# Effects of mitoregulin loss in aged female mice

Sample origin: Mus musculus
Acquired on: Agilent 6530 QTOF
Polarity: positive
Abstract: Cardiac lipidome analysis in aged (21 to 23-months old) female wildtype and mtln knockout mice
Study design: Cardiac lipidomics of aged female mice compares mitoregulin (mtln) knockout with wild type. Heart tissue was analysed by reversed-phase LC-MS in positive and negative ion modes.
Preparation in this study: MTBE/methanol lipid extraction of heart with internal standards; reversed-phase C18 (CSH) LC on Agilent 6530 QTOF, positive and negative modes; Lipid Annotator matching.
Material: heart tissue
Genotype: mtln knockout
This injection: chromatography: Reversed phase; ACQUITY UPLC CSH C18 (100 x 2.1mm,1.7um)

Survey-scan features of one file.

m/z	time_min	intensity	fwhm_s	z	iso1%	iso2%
813.259	7.83	5.3e3	4	-	-	-
120.990	7.84	3.6e3	6	-	-	-
794.910	7.85	2.1e4	8	-	-	-
117.359	7.85	6.3e3	5	-	-	-
119.118	7.85	5.8e3	6	-	-	-
119.220	7.85	5.5e3	6	-	-	-
119.013	7.85	4.6e3	6	-	-	-
119.324	7.85	4.3e3	6	-	-	-
121.093	7.85	3.7e3	6	-	-	-
119.427	7.85	3.6e3	6	-	-	-
209.252	7.85	3.4e3	5	-	-	-
117.566	7.85	3.4e3	4	-	-	-
121.197	7.85	3.1e3	6	-	-	-
120.886	7.85	3.0e3	7	-	-	-
118.910	7.85	3.0e3	6	-	-	-
208.995	7.85	2.7e3	5	-	-	-
209.510	7.85	2.6e3	4	-	-	-
117.671	7.85	2.5e3	4	-	-	-
121.302	7.85	2.4e3	6	-	-	-
119.530	7.85	2.4e3	5	-	-	-
651.536	7.85	2.4e3	9	1	59	-
209.123	7.85	2.1e3	3	-	-	-
120.782	7.85	1.9e3	6	-	-	-
121.404	7.85	1.9e3	7	-	-	-
211.577	7.85	1.9e3	5	-	-	-
211.446	7.85	1.8e3	5	-	-	-
213.909	7.85	1.8e3	5	-	-	-
117.256	7.86	6.1e3	6	-	-	-
117.463	7.86	5.0e3	4	-	-	-
1518.089	7.86	4.6e3	7	1	97	-
117.050	7.86	3.2e3	5	-	-	-
209.379	7.86	2.1e3	4	-	-	-
849.468	7.89	2.5e3	6	1	70	-
979.574	7.89	1.8e3	6	1	69	-
879.659	7.90	8.6e3	11	1	55	18
893.675	7.90	7.7e3	11	1	59	22
1672.218	7.90	6.1e3	6	1	94	53
846.637	7.90	6.0e3	8	1	57	-
1658.204	7.90	2.6e3	6	1	104	-
1671.209	7.90	2.5e3	8	-	-	-
574.922	7.90	2.0e3	5	2	87	-
538.520	7.91	1.1e4	6	1	39	-
1607.112	7.91	9.5e3	9	1	49	-
779.609	7.91	9.4e3	19	-	-	-
1610.135	7.91	6.0e3	10	-	-	-
520.511	7.91	2.6e3	6	1	37	-
911.721	7.91	2.2e3	11	1	62	-
1070.642	7.92	1.0e4	6	1	77	46
1542.091	7.92	4.8e3	6	1	101	-
1084.657	7.92	4.5e3	6	1	86	54
816.569	7.92	4.3e3	12	-	-	-
692.523	7.93	1.1e4	6	1	41	10
1625.173	7.93	7.8e3	7	-	-	-
858.598	7.93	6.8e3	9	1	55	-
1206.802	7.93	4.5e3	6	1	75	64
605.552	7.93	3.8e3	6	1	49	-
1560.129	7.93	3.0e3	9	-	-	-
1005.585	7.93	2.2e3	7	-	-	-
799.587	7.93	2.1e3	11	-	-	-
1614.152	7.93	2.0e3	13	-	-	-
938.613	7.95	2.2e3	6	1	69	-
1547.179	7.96	9.1e3	8	1	53	-
765.555	7.96	4.2e3	9	-	-	-
753.595	7.96	4.1e3	9	-	-	-
756.582	7.96	4.1e3	10	-	-	-
1583.140	7.96	2.2e3	6	-	-	-
801.599	7.96	1.7e3	9	-	-	-
1600.167	7.97	1.1e4	6	-	-	-
1606.189	7.97	9.3e3	5	1	55	-
1601.145	7.97	8.8e3	7	-	-	-
810.092	7.97	3.0e3	7	-	-	-
1520.163	7.97	2.6e3	4	-	-	-
788.956	7.98	2.4e4	6	-	-	-
791.590	7.98	8.7e3	4	-	-	-
840.603	7.98	4.7e3	6	1	45	-
1619.172	7.98	3.6e3	11	-	-	-
1036.660	7.98	2.5e3	6	1	68	-
1510.091	7.98	2.4e3	8	1	90	-
729.579	7.98	1.9e3	5	-	-	-
582.507	7.98	1.7e3	6	-	-	-
1594.172	7.99	1.0e4	6	1	103	-
780.575	7.99	5.9e3	3	1	55	-
887.720	7.99	5.5e3	7	1	50	20
1190.389	7.99	2.8e3	4	2	164	-
1201.379	7.99	2.5e3	4	2	143	-
1598.660	7.99	2.3e3	4	1	90	88
1594.673	7.99	1.7e3	4	1	121	-
797.598	8.01	1.3e4	8	2	63	-
1504.133	8.01	6.1e3	6	1	98	53
825.578	8.01	5.0e3	4	1	44	-
873.702	8.01	3.5e3	6	-	-	-
876.574	8.01	2.2e3	6	-	-	-
874.694	8.01	2.1e3	3	-	-	-
1583.679	8.01	1.9e3	4	1	86	-
799.096	8.01	1.7e3	5	-	-	-
1634.207	8.02	1.6e4	5	1	106	54
844.621	8.02	3.6e3	10	1	67	-
1592.152	8.02	3.2e3	15	1	95	-
857.588	8.02	2.4e3	7	-	-	-
659.481	8.02	2.3e3	9	-	-	-
1640.159	8.03	2.2e3	14	1	107	92
1660.209	8.03	1.7e3	6	1	58	-
564.535	8.04	5.5e3	6	1	43	-
1582.138	8.04	4.3e3	7	-	-	-
872.603	8.04	1.8e3	6	2	55	-
738.545	8.05	1.3e4	6	1	46	-
1531.171	8.05	2.1e3	11	-	-	-
1560.107	8.06	2.4e4	4	1	78	-
1616.163	8.06	1.1e4	6	1	105	52
698.593	8.06	4.4e3	6	1	46	-
659.527	8.06	3.2e3	3	-	-	-
691.488	8.06	2.8e3	13	-	-	-
1561.104	8.08	1.7e4	6	-	-	-
759.584	8.08	7.3e3	13	-	-	-
658.541	8.08	6.4e3	6	-	-	-
1486.096	8.08	5.7e3	6	1	89	-
1528.132	8.08	3.2e3	10	1	91	69
874.638	8.08	2.8e3	4	1	47	-
1558.093	8.09	1.7e4	6	1	90	-
855.659	8.09	1.1e4	7	-	-	-
772.597	8.09	1.1e4	4	-	-	-
765.563	8.09	6.9e3	4	-	-	-
1514.147	8.09	4.2e3	6	1	43	59
1534.112	8.09	1.8e3	9	-	-	-
869.674	8.10	9.9e3	7	-	-	-
608.526	8.10	7.4e3	7	1	47	14
856.648	8.10	6.8e3	4	-	-	-
1513.124	8.10	5.9e3	10	-	-	-
753.590	8.10	5.0e3	6	1	53	16
517.888	8.10	2.3e3	16	2	72	-
703.572	8.10	2.1e3	21	1	42	-
627.535	8.10	1.8e3	6	1	53	-
758.581	8.11	1.5e4	14	-	-	-
1576.122	8.11	5.2e3	4	-	-	-
1587.124	8.11	2.7e3	3	-	-	-
1023.636	8.12	1.7e4	6	1	69	53
797.615	8.12	1.6e4	8	1	37	12
684.557	8.12	9.7e3	5	1	48	14
830.571	8.12	5.1e3	15	1	57	-
1542.123	8.12	3.2e3	9	1	89	-
624.421	8.12	2.7e3	6	2	81	-
391.286	8.12	2.7e3	13	1	29	-
390.312	8.12	2.2e3	18	-	-	-
881.675	8.12	1.7e3	7	1	51	49
816.565	8.14	7.2e3	3	1	52	-
846.633	8.14	5.9e3	8	-	-	-
186.057	8.14	3.3e3	11	-	-	-
1600.134	8.14	2.3e3	4	-	-	-
659.980	8.14	1.9e3	19	-	-	-
1034.763	8.14	1.8e3	40	1	81	-
1604.157	8.15	9.1e3	9	1	95	64
842.610	8.15	4.2e3	5	1	49	-
1630.173	8.15	3.4e3	6	1	86	53
884.614	8.15	3.4e3	4	1	60	30
1627.148	8.15	3.1e3	4	1	89	-
151.096	8.15	3.0e3	15	-	-	-
828.561	8.15	2.6e3	6	-	-	-
841.629	8.15	2.0e3	10	-	-	-
1597.159	8.15	1.8e3	5	-	-	-
1512.103	8.16	5.2e3	9	-	-	-
857.590	8.16	3.4e3	4	-	-	-
874.581	8.16	3.3e3	4	1	52	37
559.516	8.16	2.7e3	4	-	-	-
1646.196	8.16	2.1e3	5	1	110	-
1648.214	8.17	4.7e3	4	1	83	-
1672.219	8.17	2.9e3	4	1	103	77
1514.114	8.17	2.8e3	4	-	-	-
610.623	8.17	2.3e3	4	-	-	-
628.782	8.17	1.8e3	4	3	110	-
1430.999	8.18	7.5e3	5	1	84	44
1610.153	8.18	2.8e3	13	1	92	-
1586.148	8.18	2.6e3	10	1	81	-
1544.103	8.19	8.3e3	6	1	99	53
1087.737	8.19	3.5e3	5	1	67	35
1547.135	8.19	2.6e3	9	-	-	-
1558.133	8.19	2.1e3	9	-	-	-
1498.059	8.19	1.9e3	4	1	114	102
1454.999	8.19	1.7e3	10	1	100	-
1612.163	8.21	1.1e4	6	1	97	49
1429.017	8.21	5.3e3	10	1	55	-
1488.102	8.21	3.9e3	6	1	87	54
1406.999	8.22	1.9e4	6	1	92	46
1221.962	8.22	1.0e4	5	1	87	36
1588.165	8.22	1.0e4	7	1	98	51
714.541	8.22	3.2e3	7	1	47	-
1568.109	8.22	3.1e3	8	1	86	-
767.179	8.22	1.7e3	8	-	-	-
682.810	8.23	7.1e3	7	-	-	-
829.677	8.23	3.6e3	9	-	-	-
1550.133	8.23	2.9e3	10	1	89	-
1356.940	8.23	1.7e3	7	1	93	-
766.796	8.24	2.4e4	7	-	-	-
682.695	8.24	1.9e4	7	-	-	-
1370.956	8.24	1.5e4	8	1	89	45
1363.854	8.24	9.2e3	9	1	95	52
1425.001	8.24	7.2e3	8	1	97	-
950.733	8.24	2.5e3	11	1	66	-
1384.964	8.24	2.2e3	8	1	100	60
1398.987	8.25	1.1e4	9	1	97	49
766.919	8.25	9.2e3	8	-	-	-
